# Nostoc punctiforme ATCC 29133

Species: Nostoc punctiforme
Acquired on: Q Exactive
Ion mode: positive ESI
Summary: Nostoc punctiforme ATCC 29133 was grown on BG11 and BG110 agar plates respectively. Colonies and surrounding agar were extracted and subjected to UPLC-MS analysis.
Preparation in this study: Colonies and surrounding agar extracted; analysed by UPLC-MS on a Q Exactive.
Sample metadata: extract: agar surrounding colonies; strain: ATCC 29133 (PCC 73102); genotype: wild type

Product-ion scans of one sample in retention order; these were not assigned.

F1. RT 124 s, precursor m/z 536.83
strong (>30%): 299.0601 300.0614 467.8010 485.8123 495.7957 513.8080
medium (5-30%): 167.0549 301.0587 359.0281 415.0355 469.8029 477.7901 486.8110 496.8001

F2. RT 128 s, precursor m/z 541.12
strong (>30%): 428.8501 466.8186 541.1198
medium (5-30%): 86.0968 90.9767 430.8480 446.8613 448.8590 452.8244 464.8124 472.8337 476.8121 480.7939 496.8185

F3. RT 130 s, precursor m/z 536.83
strong (>30%): 167.0547 299.0607 495.7961
medium (5-30%): 107.9668 239.0936 300.0605 301.0572 359.0272 415.0349 428.8511 467.8023 477.7889 485.8115 513.8077

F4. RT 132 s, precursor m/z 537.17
strong (>30%): 167.0549 299.0605 428.8512 446.8618 495.7961
medium (5-30%): 91.0579 107.9666 282.9049 300.0625 301.0598 415.0355 467.7985 468.8093 485.8122

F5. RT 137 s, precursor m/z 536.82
strong (>30%): 167.0547 299.0602
medium (5-30%): 91.0575 149.0449 223.0620 300.0619 301.0591 344.9741 415.0346 428.8522 446.8603 467.8018 485.8130 495.7957

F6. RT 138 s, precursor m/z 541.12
strong (>30%): 232.9270 470.8381 477.8293 482.8351 496.8312 500.8474 501.8443 541.1195
medium (5-30%): 250.9375 380.8963 468.8387 471.8255 498.8594 518.8582

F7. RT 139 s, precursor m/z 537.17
strong (>30%): 167.0549 299.0605 466.8781
medium (5-30%): 232.9272 234.9602 300.0608 372.9413 468.8477 469.8505 471.8409 477.8393 478.3406 478.8413 479.8474

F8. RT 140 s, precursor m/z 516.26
strong (>30%): 232.9275 250.9378 353.1256 362.8828 445.8629 446.8626 447.8507 450.8893 457.8369 458.8508 459.8383 460.8526 470.3512 471.8517

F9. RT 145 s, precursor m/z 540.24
strong (>30%): 216.9497 232.9272 234.9602 250.9376
medium (5-30%): 84.9599 160.0971 218.9825 346.9073 362.8844 364.9178 373.9428 374.9409 380.8945 470.9108

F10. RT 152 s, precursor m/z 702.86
strong (>30%): 226.9505
medium (5-30%): 90.9767 158.9634 362.9245
weak (<5%): 227.9537 294.9377 430.9126

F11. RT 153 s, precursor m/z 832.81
strong (>30%): 288.9203
medium (5-30%): 90.9766 226.9506 242.9245 289.9228 356.9073 424.8949
weak (<5%): 106.9504 158.9634 174.9374 220.9335 272.9429

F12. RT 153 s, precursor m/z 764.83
strong (>30%): 288.9203
medium (5-30%): 90.9766 226.9505 242.9245 289.9236 356.9075 424.8945
weak (<5%): 106.9504 158.9634 174.9371 220.9332 272.9432

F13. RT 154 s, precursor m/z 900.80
strong (>30%): 288.9202 424.8943
medium (5-30%): 90.9766 158.9635 226.9504 242.9242 289.9233 356.9071
weak (<5%): 106.9504 174.9372 220.9332 362.9241 425.8979 492.8814

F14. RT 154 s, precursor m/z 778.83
strong (>30%): 226.9504 242.9242 362.9243 430.9116
medium (5-30%): 158.9633 174.9373 294.9372 304.8941 378.8985 446.8855 498.8988 514.8732 566.8859 634.8739

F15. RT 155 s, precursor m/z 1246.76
strong (>30%): 226.9503 362.9244 430.9116
medium (5-30%): 90.9767 158.9633 242.9241 294.9372 431.9149 498.8989 566.8860 634.8726
weak (<5%): 122.9242 363.9271 702.8614

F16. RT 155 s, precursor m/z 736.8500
strong (>30%): 226.9505 362.9245 430.9119
medium (5-30%): 158.9634 242.9243 258.8982 294.9376 498.8990 566.8863
weak (<5%): 122.9242 227.9539 260.8963 378.8984 634.8734

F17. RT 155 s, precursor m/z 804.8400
strong (>30%): 226.9505 242.9243 362.9246 430.9119
medium (5-30%): 158.9634 258.8983 260.8967 294.9379 378.8984 498.8990 566.8869 634.8743 702.8616
weak (<5%): 431.9148

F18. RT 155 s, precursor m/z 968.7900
strong (>30%): 288.9202 424.8944
medium (5-30%): 90.9766 158.9634 226.9504 242.9242 289.9227 356.9073 492.8817
weak (<5%): 106.9504 362.9247 378.8991 408.9179 425.8987

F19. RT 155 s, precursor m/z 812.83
strong (>30%): 226.9504 242.9242 362.9244 430.9118 498.8992
medium (5-30%): 158.9633 174.9373 288.9202 294.9375 378.8985 446.8859 566.8860 634.8734 702.8602

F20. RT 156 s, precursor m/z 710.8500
strong (>30%): 226.9504 242.9242 304.8942 362.9244 430.9118
medium (5-30%): 106.9505 158.9634 174.9373 288.9198 294.9371 378.8986 446.8857 498.8995 566.8867

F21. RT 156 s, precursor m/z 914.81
strong (>30%): 226.9503 242.9242 362.9244 430.9117 498.8990 566.8861
medium (5-30%): 158.9634 304.8942 378.8979 440.8683 446.8855 634.8737 702.8597 770.8481

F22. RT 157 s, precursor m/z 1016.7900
strong (>30%): 226.9504 242.9242 362.9244 430.9117 498.8989 566.8861 634.8732 702.8607 770.8480
medium (5-30%): 158.9633 288.9203 378.8982 446.8856 838.8342

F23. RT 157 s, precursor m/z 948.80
strong (>30%): 226.9504 242.9242 362.9245 430.9117 498.8988 566.8864 634.8743 702.8607
medium (5-30%): 158.9633 174.9374 288.9205 378.8985 446.8856 770.8482

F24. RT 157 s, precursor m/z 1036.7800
strong (>30%): 226.9504 288.9201 424.8943
medium (5-30%): 90.9766 158.9633 242.9242 289.9233 356.9072 362.9246 378.8986 408.9154 425.8975 492.8812 560.8705

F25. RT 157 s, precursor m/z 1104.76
strong (>30%): 226.9505 288.9201 424.8946
medium (5-30%): 90.9767 158.9635 242.9243 356.9073 362.9247 378.8985 408.9174 425.8975 430.9119 492.8819 560.8693

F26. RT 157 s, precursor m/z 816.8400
strong (>30%): 226.9506 272.9431
medium (5-30%): 90.9767 106.9505 122.9243 158.9635 242.9244 273.9445 340.9302 362.9248 408.9175
weak (<5%): 174.9376 288.9200 304.8940

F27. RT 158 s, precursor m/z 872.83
strong (>30%): 226.9505 242.9244 362.9247 430.9117
medium (5-30%): 158.9634 258.8981 288.9204 378.8985 418.8773 446.8857 498.8991 566.8868 634.8743 702.8603

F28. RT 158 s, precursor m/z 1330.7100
strong (>30%): 158.9633 226.9504 242.9242 362.9246 378.8983 430.9117 446.8856
medium (5-30%): 106.9504 174.9374 447.8996 498.8988 514.8730 566.8865 582.8606

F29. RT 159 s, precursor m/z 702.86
strong (>30%): 226.9505
medium (5-30%): 90.9767 158.9633 362.9246
weak (<5%): 227.9539 294.9372

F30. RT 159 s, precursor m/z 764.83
strong (>30%): 288.9205
medium (5-30%): 90.9767 158.9635 220.9332 226.9506 242.9245 289.9234 356.9077 424.8948
weak (<5%): 106.9505 174.9375 272.9429

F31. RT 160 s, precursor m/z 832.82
strong (>30%): 288.9204
medium (5-30%): 90.9768 158.9634 226.9505 242.9245 289.9232 356.9076 424.8947
weak (<5%): 106.9506 220.9337 272.9424

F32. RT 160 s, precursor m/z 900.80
strong (>30%): 288.9205 424.8947
medium (5-30%): 90.9767 158.9635 226.9506 242.9244 289.9234 356.9077
weak (<5%): 106.9505 174.9378 220.9337 272.9431 425.8984 492.8833

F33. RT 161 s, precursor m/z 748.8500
strong (>30%): 158.9634 226.9504 272.9431
medium (5-30%): 90.9768 106.9505 242.9240 273.9449 288.9207 340.9297 408.9176
weak (<5%): 122.9244 227.9543 304.8948 362.9254

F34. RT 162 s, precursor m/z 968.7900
strong (>30%): 226.9506 288.9205 424.8948
medium (5-30%): 90.9767 106.9505 158.9635 242.9244 356.9075 362.9246 425.8985 492.8813
weak (<5%): 272.9438 289.9234 408.9173

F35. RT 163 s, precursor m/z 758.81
strong (>30%): 90.9768 288.9205 350.8904 418.8776
medium (5-30%): 106.9506 158.9634 220.9333 226.9506 242.9248 304.8945 486.8652
weak (<5%): 122.9242 289.9239 419.8789

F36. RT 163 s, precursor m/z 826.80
strong (>30%): 90.9769 226.9507 288.9206 418.8776
medium (5-30%): 106.9507 158.9636 174.9382 220.9336 242.9242 304.8945 350.8913 419.8810 486.8647
weak (<5%): 122.9243

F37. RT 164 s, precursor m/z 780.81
strong (>30%): 226.9506 288.9205 304.8944
medium (5-30%): 158.9636 242.9246 356.9077 365.1038 372.8819 373.8971 424.8952 439.1406 440.8688 441.8849 550.8128

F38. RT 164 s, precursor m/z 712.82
strong (>30%): 226.9505 288.9204 304.8943
medium (5-30%): 158.9634 242.9244 356.9076 365.1043 372.8813 373.8974 424.8947 439.1403 440.8680 441.8852 502.9347

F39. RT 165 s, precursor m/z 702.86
strong (>30%): 226.9504
medium (5-30%): 90.9767 158.9632 362.9243
weak (<5%): 227.9538 267.0435 294.9377 365.1041 403.0172

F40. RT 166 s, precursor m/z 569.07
strong (>30%): 90.9768 158.9635 226.9506 267.0439
medium (5-30%): 207.0233 227.9538 268.0470 288.9211 335.0305 357.0127 366.8647 403.0176
weak (<5%): 225.0338 365.1049

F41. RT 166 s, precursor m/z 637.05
strong (>30%): 158.9634 226.9505 267.0439 335.0311 403.0179
medium (5-30%): 90.9768 227.9539 288.9205 304.8940 365.1038 366.8644 404.0222 442.9987 494.8187

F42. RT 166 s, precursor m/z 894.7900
strong (>30%): 90.9769 158.9635 226.9506 288.9207 418.8777 486.8655
medium (5-30%): 106.9506 122.9245 242.9244 245.0623 304.8948 350.8907 365.1045 419.8821

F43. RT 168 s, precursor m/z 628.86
strong (>30%): 288.9205
medium (5-30%): 90.9768 158.9635 220.9334 225.0336 226.9505 289.9238 376.9725 398.9545 445.0612 463.0684
weak (<5%): 409.0676 449.0585 466.9405

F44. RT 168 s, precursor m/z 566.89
strong (>30%): 207.0232 225.0336 226.9505
medium (5-30%): 90.9767 158.9634 226.0369 275.0100 293.0204 315.0025 382.9849
weak (<5%): 135.0024 227.9541 361.0075 459.0059

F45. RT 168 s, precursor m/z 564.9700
strong (>30%): 225.0336 226.9505 315.0025 382.9849
medium (5-30%): 90.9768 158.9634 207.0231 265.0260 275.0101 293.0207 316.0070 350.9958 361.0075 449.0591

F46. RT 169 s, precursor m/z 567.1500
strong (>30%): 207.0232 225.0337 226.9506
medium (5-30%): 90.9768 135.0024 158.9634 226.0369 267.0441 315.0025 459.0062
weak (<5%): 208.0268 293.0205 316.8678 388.9545

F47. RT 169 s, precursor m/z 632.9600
strong (>30%): 225.0336 226.9506 315.0025 382.9867
medium (5-30%): 90.9768 158.9635 207.0231 265.0258 275.0101 293.0201 361.0078 431.0487 449.0594 450.9749

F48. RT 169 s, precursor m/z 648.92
strong (>30%): 90.9768 207.0230 225.0333 241.0075 242.9244 315.0025 330.9767 382.9857 398.9550
medium (5-30%): 226.9502 293.0201 331.9922 376.9751 399.9780

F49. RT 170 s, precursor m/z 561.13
strong (>30%): 220.9336 288.9206 382.9379 423.0790
medium (5-30%): 90.9768 225.0337 350.9960 364.9300 378.8381 398.9549 409.0666 424.0827 427.0783 449.0598

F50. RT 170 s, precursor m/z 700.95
strong (>30%): 225.0337 226.9506 315.0022 382.9882
medium (5-30%): 90.9768 207.0232 293.0210 361.0079 449.0602 450.9747 459.0053 471.0396 472.9056 494.8892

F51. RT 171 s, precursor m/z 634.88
strong (>30%): 225.0336 226.9505 315.0022 384.8551
medium (5-30%): 90.9769 158.9633 207.0235 293.0219 316.8678 362.8630 382.9852 459.0086 469.0880 472.9055

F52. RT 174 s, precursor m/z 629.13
strong (>30%): 127.0387 164.9196 284.8686 306.8504 448.7830 507.1294
medium (5-30%): 145.0490 159.0645 207.0233 286.8656 450.7773 508.1361 509.1424 529.1108

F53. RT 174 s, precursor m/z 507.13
strong (>30%): 164.9197 507.1295
medium (5-30%): 306.8503 363.0879
weak (<5%): 166.9153 180.8934 201.0351 322.8249 329.0823 364.0910 365.1048 420.7836 448.7813 461.1213

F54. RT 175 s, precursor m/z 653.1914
strong (>30%): 653.1866
medium (5-30%): 164.9195 203.0535 284.8691 296.8622 306.8505 360.9447 440.9026 473.1252
weak (<5%): 180.8936 420.7819 436.7598 474.1267 509.1471

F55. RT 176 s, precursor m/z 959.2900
strong (>30%): 959.2814
medium (5-30%): 92.0457 97.0285 127.0386 145.0484 203.0524 329.0822 365.1032 404.8173 420.7823 509.1414 584.6929 779.2190 815.2363

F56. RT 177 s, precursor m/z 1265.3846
strong (>30%): 1265.3762
medium (5-30%): 127.0387 145.0488 159.0654 163.0598 307.1024 473.1267 779.2161 815.2437
weak (<5%): 97.0288 253.0697 509.1470 1085.3219 1166.8337

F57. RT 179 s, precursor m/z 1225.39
strong (>30%): 253.0695 271.0801 307.1010
medium (5-30%): 241.0697 289.0907 308.1046 325.1113 385.1108 415.1198 433.1339 451.1410 1105.3325 1174.2798 1174.7928

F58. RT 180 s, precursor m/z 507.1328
strong (>30%): 507.1294
medium (5-30%): 164.9197 306.8503 363.0879
weak (<5%): 142.9379 201.0359 322.8243 329.0825 347.0934 364.0909 420.7820 448.7816 461.1222 505.1472

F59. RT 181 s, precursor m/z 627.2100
strong (>30%): 127.0386 159.0645 164.9197 284.8689 507.1294
medium (5-30%): 69.0340 97.0284 141.0541 145.0489 306.8493 448.7825 508.1326 529.1101 547.1201

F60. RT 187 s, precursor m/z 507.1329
strong (>30%): 164.9199 507.1297
medium (5-30%): 296.8624 306.8513 363.0885
weak (<5%): 142.9380 262.8861 314.8722 318.8440 329.0828 347.0940 364.0902 420.7824 428.8064

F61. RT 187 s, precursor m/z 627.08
strong (>30%): 127.0387 159.0645 164.9198 284.8689 507.1301
medium (5-30%): 97.0284 111.0440 141.0541 145.0491 306.8501 398.8011 448.7827 508.1328 547.1197

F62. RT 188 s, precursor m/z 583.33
strong (>30%): 485.3564 486.3608
medium (5-30%): 164.9197 284.8685 306.8503 365.1039 404.8133 420.7854
weak (<5%): 145.0491 194.0916 296.8596 318.8444 338.9646

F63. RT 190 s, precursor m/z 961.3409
strong (>30%): 127.0387 159.0643
medium (5-30%): 97.0285 99.0441 111.0439 113.0596 141.0539 404.8150 420.7831 796.1907
weak (<5%): 69.0339 140.1754 173.0416 299.9908

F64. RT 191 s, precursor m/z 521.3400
strong (>30%): 479.0353 485.3563
medium (5-30%): 164.9197 299.0607 334.9933 486.3598
weak (<5%): 167.0546 296.8630 300.0620 302.1945 318.8451 342.9373 360.9475 480.0378

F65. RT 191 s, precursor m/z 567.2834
strong (>30%): 485.3566 486.3601
medium (5-30%): 102.0913 142.9383 164.9198 225.0333 284.8681 306.8512 329.0818 402.9583 487.3607
weak (<5%): 296.8621 390.9196 424.8331

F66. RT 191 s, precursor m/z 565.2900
strong (>30%): 284.8687 485.3568
medium (5-30%): 164.9201 286.8648 306.8505 368.9394 428.8080 449.0019 486.3594
weak (<5%): 102.0917 262.8855 318.8443 384.9160 386.9526

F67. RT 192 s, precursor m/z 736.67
strong (>30%): 420.7823 440.9058 442.7639 540.7308
medium (5-30%): 92.0389 262.8860 284.8676 296.8638 360.9476 404.8166 426.7992 458.9134 460.7734 574.7095

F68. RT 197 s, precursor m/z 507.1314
strong (>30%): 507.1297
medium (5-30%): 164.9198 296.8625 318.8439 348.8470 363.0887 382.8567 420.7805 428.8029
weak (<5%): 142.9379 306.8512 314.8716 362.8556 364.8497

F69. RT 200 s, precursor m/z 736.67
strong (>30%): 420.7816 442.7642 540.7296
medium (5-30%): 92.0397 164.9204 284.8676 359.2870 398.8036 404.8176 422.7773 426.7999 440.9014 458.7336 553.8334

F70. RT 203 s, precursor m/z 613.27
strong (>30%): 485.3564
medium (5-30%): 80.9483 102.0912 164.9196 284.8690 318.8440 398.7999 486.3600
weak (<5%): 145.0492 420.7792 428.8050 450.7857 474.8802 536.7542

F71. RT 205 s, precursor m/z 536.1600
strong (>30%): 80.9481 299.0604 300.8337 318.8435 398.8005 416.8104
medium (5-30%): 164.9200 167.0546 300.0614 338.9645 415.0353 420.7837 450.7898 494.7863

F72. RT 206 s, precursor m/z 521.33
strong (>30%): 485.3568
medium (5-30%): 80.9482 164.9200 167.0552 299.0605 300.0593 301.0569 318.8437 420.7837 422.7834 428.8200 442.8247 479.0326 486.3600

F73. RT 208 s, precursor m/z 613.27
strong (>30%): 398.7999 485.3569 486.3606
medium (5-30%): 145.0489 284.8689 318.8438 357.0675 400.7981 416.8113 420.7812 474.8782 526.7767 536.7571 544.7765

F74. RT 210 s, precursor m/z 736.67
strong (>30%): 420.7825 442.7647 540.7291 560.7238
medium (5-30%): 80.0251 92.0389 169.8527 284.8678 404.8178 426.7982 521.8976 542.7303

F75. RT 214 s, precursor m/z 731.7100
strong (>30%): 420.7823
medium (5-30%): 404.8163 518.7490
weak (<5%): 284.8688 398.8048 422.7727 472.7693 490.7776 536.7551 552.7258 570.7327 586.7036

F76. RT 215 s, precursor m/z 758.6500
strong (>30%): 442.7636 562.7130
medium (5-30%): 141.9073 167.8174 189.0070 207.7610 299.0583 420.7761 426.7198 538.7361 540.7353 582.6996

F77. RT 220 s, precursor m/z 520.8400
strong (>30%): 167.0549 299.0601 300.0619 318.8449 474.8098 485.3559
medium (5-30%): 91.0574 301.0586 344.9757 359.0261 420.7825 450.7856 468.7938 479.0346

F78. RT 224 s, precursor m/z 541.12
strong (>30%): 541.1191
medium (5-30%): 160.0964 346.9352 364.9446 426.8925 428.8506 429.8526 446.8578 447.8628 448.8584 454.8254 468.8060 472.8249 494.7883

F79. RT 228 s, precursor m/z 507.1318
strong (>30%): 507.1296
medium (5-30%): 363.0884 368.8837 428.8518 430.8395 446.8636 448.8441 456.8583 466.8434 484.8537
weak (<5%): 164.9201 429.8512 438.8455 447.8609

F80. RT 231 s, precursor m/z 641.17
strong (>30%): 326.0741
medium (5-30%): 92.0396 254.0536 263.0581 398.0941 416.1086 429.7369 523.1003 536.2648
weak (<5%): 79.9182 79.9872 85.0287

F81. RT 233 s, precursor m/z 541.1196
strong (>30%): 523.0941 541.1183
medium (5-30%): 92.0460 97.0286 160.0965 263.0570 282.9777 379.0514 397.0606 428.8508 429.8495 430.8452 446.8618 524.1043

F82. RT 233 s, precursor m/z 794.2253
strong (>30%): 127.0389 145.0491 326.0734 398.0952 416.1057 479.1194 551.1447 551.6436 569.1542 569.6553 794.2242
medium (5-30%): 307.0987 570.1537 704.1816

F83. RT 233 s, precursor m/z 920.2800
strong (>30%): 677.6975 758.2180 758.7213 920.2723
medium (5-30%): 127.0391 145.0493 425.1106 506.1351 587.1626 596.1702 749.7086 830.2491 839.2485 839.7495

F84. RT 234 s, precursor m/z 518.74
strong (>30%): 160.0964 299.0607
medium (5-30%): 87.0443 91.0576 142.0858 160.0858 167.0547 270.9847 300.0619 344.9736 359.0257 415.0374
weak (<5%): 92.0389 460.8659

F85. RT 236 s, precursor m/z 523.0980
strong (>30%): 379.0530 397.0642 523.0942
medium (5-30%): 299.0618 301.0605 326.0745 347.0940 400.8529 420.0793 428.8501 429.8509 446.8569 485.3566
weak (<5%): 404.9359

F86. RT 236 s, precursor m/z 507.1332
strong (>30%): 507.1295
medium (5-30%): 363.0890 428.8512 446.8647 448.8434 456.8576 466.8432 484.8539
weak (<5%): 368.8831 429.8528 430.8456 438.8477 447.8630 461.1225

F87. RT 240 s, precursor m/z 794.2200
strong (>30%): 326.0741 398.0949 416.1048 479.1206 551.1406 551.6459 569.1538 569.6545 794.2153
medium (5-30%): 632.1744 704.1923 704.6895 722.2006 722.7026

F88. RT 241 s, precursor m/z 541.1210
strong (>30%): 428.8530 430.8475 541.1185
medium (5-30%): 92.0387 301.0585 368.8846 429.8506 431.8462 434.8270 444.9030 446.8611 447.8621 448.8568 466.8148

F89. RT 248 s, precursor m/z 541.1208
strong (>30%): 428.8491 429.8498 430.8464 541.1193
medium (5-30%): 161.8233 410.8447 426.8888 446.8608 447.8609 448.8577 452.8264 466.8187 468.8136 476.8094

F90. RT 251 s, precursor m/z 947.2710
strong (>30%): 326.0732 398.0940 416.1057 479.1202 551.1400 551.6454 569.1517 632.1671 632.6695 704.6892 722.1935 722.6998 875.2494 947.2706

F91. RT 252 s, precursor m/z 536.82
strong (>30%): 167.0549 299.0607 300.0614
medium (5-30%): 107.9668 239.0936 301.0582 344.9745 359.0263 415.0350 428.8517 446.8613 467.8000 485.8101 495.7990
